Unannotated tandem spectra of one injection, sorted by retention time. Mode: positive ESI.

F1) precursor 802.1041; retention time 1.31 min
over 50%: 181.084
20 to 50%: 183.099
5 to 20%: 182.088,644.011

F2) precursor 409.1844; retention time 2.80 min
over 50%: 409.184
5 to 20%: 391.195,407.184
up to 5%: 124.043,347.169,392.199

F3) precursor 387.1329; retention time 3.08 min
over 50%: 213.045,231.055
20 to 50%: 195.031,249.065
5 to 20%: 214.048,232.058,250.071,387.131
up to 5%: 162.020,211.004,229.011,385.225

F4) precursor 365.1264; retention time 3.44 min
over 50%: 137.060
20 to 50%: 105.034,138.063,215.023,277.068
5 to 20%: 129.057,133.061,145.067,151.077,179.003,197.012,210.074,249.043,349.200,363.137,363.191

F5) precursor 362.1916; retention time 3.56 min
over 50%: 105.034,362.191
20 to 50%: 107.085,245.078
5 to 20%: 233.073,243.030,253.087

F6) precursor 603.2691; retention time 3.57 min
over 50%: 415.164
20 to 50%: 227.060,245.070,263.081,416.167
up to 5%: 228.063,246.073,264.084,417.167

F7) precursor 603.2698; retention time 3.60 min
over 50%: 227.060,245.071,263.080,415.165
20 to 50%: 307.149,395.203,416.169
5 to 20%: 181.051,185.079,211.169,228.061,233.079,265.141,305.136,337.103,365.140,396.214,433.180

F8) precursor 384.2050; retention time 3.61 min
over 50%: 384.204
up to 5%: 89.060,107.044,133.088,158.996,163.028,189.021,207.050,365.203,381.695,382.197

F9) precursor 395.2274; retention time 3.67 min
over 50%: 89.061,133.086,177.113
20 to 50%: 137.062,393.189
5 to 20%: 90.064,120.081,123.045,144.069,217.089,261.134,262.153,331.180,351.213,375.199,393.228

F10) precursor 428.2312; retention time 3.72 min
over 50%: 428.230
up to 5%: 89.060,133.086,144.080,174.074,177.113,196.088,207.054,218.098,232.072,233.070,240.113,251.082,277.098,365.136,425.219,425.723,426.222

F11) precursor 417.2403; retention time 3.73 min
over 50%: 89.060,133.086,233.078
20 to 50%: 144.078,177.113
5 to 20%: 122.065,134.091,167.071,178.116,233.115,234.081,331.174

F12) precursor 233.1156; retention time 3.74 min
over 50%: 105.034,160.991
20 to 50%: 161.996,164.984,165.998,179.003,180.007,182.995,197.013
5 to 20%: 106.037,145.019,181.001,198.016,201.003,211.065

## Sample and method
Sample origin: Homo sapiens
MS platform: maXis
Study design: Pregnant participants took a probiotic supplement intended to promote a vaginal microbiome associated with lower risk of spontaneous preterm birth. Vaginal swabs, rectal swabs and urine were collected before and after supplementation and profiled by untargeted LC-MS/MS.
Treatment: before probiotic supplement
Method: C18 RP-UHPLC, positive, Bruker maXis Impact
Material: rectal swab
Clinical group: pregnant
Dataset: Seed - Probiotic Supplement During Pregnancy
